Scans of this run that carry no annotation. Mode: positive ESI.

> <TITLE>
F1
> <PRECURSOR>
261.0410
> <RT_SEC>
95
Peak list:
86.0972 : 10
105.0375 : 98
137.9547 : 15
155.9650 : 13
181.9444 : 8
197.0429 : 13
197.0925 : 100
198.0959 : 10
199.9551 : 18
261.0392 : 14
END

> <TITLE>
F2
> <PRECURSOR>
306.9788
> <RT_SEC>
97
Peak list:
61.0118 : 7
142.9822 : 8
158.9769 : 13
176.9699 : 66
201.9895 : 9
202.9855 : 100
203.9866 : 13
204.9823 : 9
206.9627 : 11
305.0848 : 9
END

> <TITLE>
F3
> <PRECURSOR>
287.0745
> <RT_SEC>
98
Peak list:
86.0972 : 4
159.0067 : 7
199.0580 : 3
200.0711 : 5
211.0019 : 16
227.0526 : 5
228.0656 : 100
229.0124 : 7
229.0690 : 16
287.0738 : 20
END

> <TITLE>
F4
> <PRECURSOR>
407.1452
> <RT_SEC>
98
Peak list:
166.0725 : 13
221.9759 : 8
265.0974 : 7
307.1081 : 6
312.0860 : 7
325.1186 : 100
326.1218 : 25
329.1132 : 7
371.1236 : 10
389.1057 : 8
END

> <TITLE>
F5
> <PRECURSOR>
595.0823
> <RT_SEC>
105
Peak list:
149.0122 : 9
201.0056 : 19
219.0180 : 100
220.0200 : 7
237.0288 : 16
245.0335 : 13
289.0226 : 15
301.0531 : 35
317.0852 : 7
347.0949 : 8
END

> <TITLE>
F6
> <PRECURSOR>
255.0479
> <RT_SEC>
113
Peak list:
105.0375 : 29
134.9566 : 54
150.9513 : 44
152.9668 : 34
167.0318 : 11
168.9619 : 15
178.9463 : 93
193.0535 : 8
196.9569 : 100
255.0475 : 40
END

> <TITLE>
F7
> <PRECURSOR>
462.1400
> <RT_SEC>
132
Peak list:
117.0551 : 9
145.0499 : 8
328.1182 : 8
339.0868 : 13
340.0859 : 8
356.1130 : 10
370.1288 : 30
371.1326 : 9
398.1236 : 100
399.1265 : 27
END

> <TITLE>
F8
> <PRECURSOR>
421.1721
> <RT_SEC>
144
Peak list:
130.1596 : 80
240.0502 : 37
243.0876 : 25
244.0956 : 100
312.0869 : 19
327.0741 : 24
340.0818 : 52
378.1534 : 94
379.1600 : 76
402.0822 : 31
END

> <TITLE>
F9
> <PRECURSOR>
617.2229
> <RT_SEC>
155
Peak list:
215.0233 : 37
227.1391 : 28
231.0536 : 37
233.0335 : 100
251.0438 : 53
275.0440 : 52
287.0814 : 31
328.1182 : 30
329.0900 : 47
349.0803 : 30
END

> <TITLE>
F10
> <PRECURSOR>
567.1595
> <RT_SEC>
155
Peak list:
215.0228 : 35
231.0542 : 45
233.0334 : 100
251.0440 : 67
275.0437 : 57
287.0805 : 41
293.0546 : 27
329.0912 : 52
347.1015 : 31
349.0809 : 42
END

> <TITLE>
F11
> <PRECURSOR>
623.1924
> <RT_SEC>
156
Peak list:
211.0083 : 22
253.0914 : 50
279.0707 : 36
297.0816 : 100
298.0845 : 16
323.0609 : 98
324.0625 : 21
343.0879 : 18
369.0660 : 33
375.1875 : 22
END

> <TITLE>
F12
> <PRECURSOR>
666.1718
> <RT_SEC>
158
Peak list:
228.0444 : 17
261.1238 : 15
262.0864 : 100
272.0706 : 40
298.0510 : 26
316.0609 : 18
333.0526 : 21
334.0725 : 24
429.1100 : 32
431.0897 : 15
END

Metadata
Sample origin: Fusarium fujikuroi
Acquired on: Q Exactive
Study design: Fusarium fujikuroi was grown in high- or low-nitrogen ICI medium, with or without conditioned medium from Ralstonia solanacearum GMI1000 or its ralsolamycin-deficient ΔrmyA mutant. The study asks how the bacterial lipopeptide ralsolamycin changes fungal secondary metabolite production.
Sample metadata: material: culture extract; treatment: conditioned medium of R. solanacearum GMI1000 (ralsolamycin producer); medium: high-nitrogen ICI medium (60 mM NH4NO3)
Project: Fusarium
